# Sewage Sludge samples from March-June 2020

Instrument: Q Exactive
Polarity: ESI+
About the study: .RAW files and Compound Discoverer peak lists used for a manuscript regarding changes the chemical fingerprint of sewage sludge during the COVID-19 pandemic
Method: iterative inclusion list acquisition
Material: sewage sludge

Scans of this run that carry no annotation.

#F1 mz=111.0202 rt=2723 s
ProductMz  Relative
   78.995         3
   88.005        54
   97.010       100
  106.015        16
  111.021         5

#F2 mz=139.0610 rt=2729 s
ProductMz  Relative
   57.936        24
   69.045        76
  111.067         9
  112.051         5
  115.964        27
  116.972       100
  121.051         4
  139.061        88

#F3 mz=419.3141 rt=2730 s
ProductMz  Relative
   57.071        71
   67.047         4
   71.086       100
   85.102        54
  149.023        97
  199.944         6
  236.144         5
  376.655         5

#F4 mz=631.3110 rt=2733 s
ProductMz  Relative
   83.011        15
  165.088         5
  179.104         6
  194.128        18
  209.115         5
  225.091        30
  240.116         4
  285.112         9
  367.191         6
  631.311       100

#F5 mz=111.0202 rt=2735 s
ProductMz  Relative
   88.005        59
   97.010       100
  106.015        14
  111.021         4

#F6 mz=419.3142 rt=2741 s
ProductMz  Relative
   50.972         4
   57.071        58
   71.086        92
   85.102        47
   91.107         5
   92.015         5
  149.023       100
  170.100         6
  328.854         7
  416.741         5

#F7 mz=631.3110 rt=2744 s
ProductMz  Relative
   83.011        20
  151.110         6
  165.089         8
  170.162         6
  179.104        10
  194.127        23
  209.115         7
  225.091        26
  367.191        10
  631.312       100

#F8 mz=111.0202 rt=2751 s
ProductMz  Relative
   87.005         3
   88.005        56
   97.010       100
  106.015        15
  111.021         5

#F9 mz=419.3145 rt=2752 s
ProductMz  Relative
   51.936         4
   57.071        62
   71.086        96
   79.051         4
   85.102        59
  149.023       100
  170.162         9
  292.912         6
  365.109         6

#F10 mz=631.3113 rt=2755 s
ProductMz  Relative
   83.011        20
  170.156         7
  179.104         9
  194.128        12
  225.093        29
  240.115         7
  285.113         7
  367.190         6
  519.183         6
  631.311       100

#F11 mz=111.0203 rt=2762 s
ProductMz  Relative
   88.005        55
   97.010       100
  106.015        13
  111.021         4

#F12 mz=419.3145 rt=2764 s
ProductMz  Relative
   57.071        65
   71.086       100
   85.102        39
   95.887         4
  149.023        85
  170.162         7
  197.902         5

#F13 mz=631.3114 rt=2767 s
ProductMz  Relative
   83.011        25
   92.012         7
  179.104        13
  194.127        26
  209.115         7
  225.092        34
  240.114         6
  285.112        17
  367.192         9
  631.312       100

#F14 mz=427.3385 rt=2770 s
ProductMz  Relative
   92.012        10
  170.100         3
  170.161         5
  427.337       100

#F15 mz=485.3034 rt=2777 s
ProductMz  Relative
   53.931        28
   92.012        41
  135.942        29
  170.092        35
  171.005        39
  282.739        28
  311.771        27
  329.171       100
  353.408        27
  381.782        26

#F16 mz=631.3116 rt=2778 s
ProductMz  Relative
   83.011        13
   92.011        12
  165.089         6
  179.104         6
  194.128        17
  209.115         7
  225.091        30
  285.113         8
  519.183         6
  631.312       100

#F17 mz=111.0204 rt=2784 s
ProductMz  Relative
   78.995         3
   87.005         4
   88.005        63
   97.010       100
  106.015        20
  111.021         5

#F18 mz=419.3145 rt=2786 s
ProductMz  Relative
   57.071        68
   71.086        98
   85.102        62
   89.061         7
   92.015         4
   93.897         4
  149.023       100
  186.875         5

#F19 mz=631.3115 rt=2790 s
ProductMz  Relative
   83.011        20
   91.058         5
   92.010        12
   92.015         5
  194.127        20
  225.091        30
  285.112        10
  367.191         8
  451.358         5
  631.313       100

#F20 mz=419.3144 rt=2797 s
ProductMz  Relative
   57.071        61
   57.960         4
   71.086       100
   85.102        42
  147.964         5
  149.023        98
  170.087         5
  170.156         5
  359.957         5
  395.705         5

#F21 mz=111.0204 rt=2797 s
ProductMz  Relative
   78.995         4
   88.005        60
   97.010       100
  106.015        18
  111.021         5

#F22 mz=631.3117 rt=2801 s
ProductMz  Relative
   83.011        16
   92.010        12
  165.088         6
  179.105         8
  194.128        17
  209.114         9
  225.091        23
  285.113        11
  367.190         8
  631.313       100

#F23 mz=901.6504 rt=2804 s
ProductMz  Relative
   92.012        20
  285.071         7
  452.912        10
  455.312       100
  458.215         8
  469.326        90
  785.034         8

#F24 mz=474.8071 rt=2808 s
ProductMz  Relative
   57.071       100
   71.086        85
   85.102        79
   91.998         5
  105.034         8
  149.023        78
  170.100         5
  291.980         5
  431.652         6
  472.701         6

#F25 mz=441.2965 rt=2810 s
ProductMz  Relative
   73.958        12
   92.009        23
   92.015        25
  119.147        12
  241.169        13
  253.178        12
  311.732        13
  330.668        13
  441.296       100

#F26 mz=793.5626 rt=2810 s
ProductMz  Relative
   92.013        15
  119.097         7
  170.156        12
  373.767         6
  428.742         7
  524.562         9
  648.511         9
  680.622        12
  709.736         8
  793.562       100

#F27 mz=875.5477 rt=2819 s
ProductMz  Relative
  105.049         6
  212.252         6
  220.034         6
  310.272         6
  317.085        22
  429.209       100
  469.328        55
  680.679        10

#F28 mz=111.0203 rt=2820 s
ProductMz  Relative
   78.995         4
   79.000         4
   87.004         4
   88.005        59
   97.010       100
  106.015        13
  111.021         6

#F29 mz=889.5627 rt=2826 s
ProductMz  Relative
   92.013        10
  141.099         5
  170.161         8
  317.084        21
  429.209       100
  442.087         6
  472.829         5
  483.344        50
  680.635         8

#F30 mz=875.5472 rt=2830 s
ProductMz  Relative
  317.084        22
  429.209       100
  469.328        45
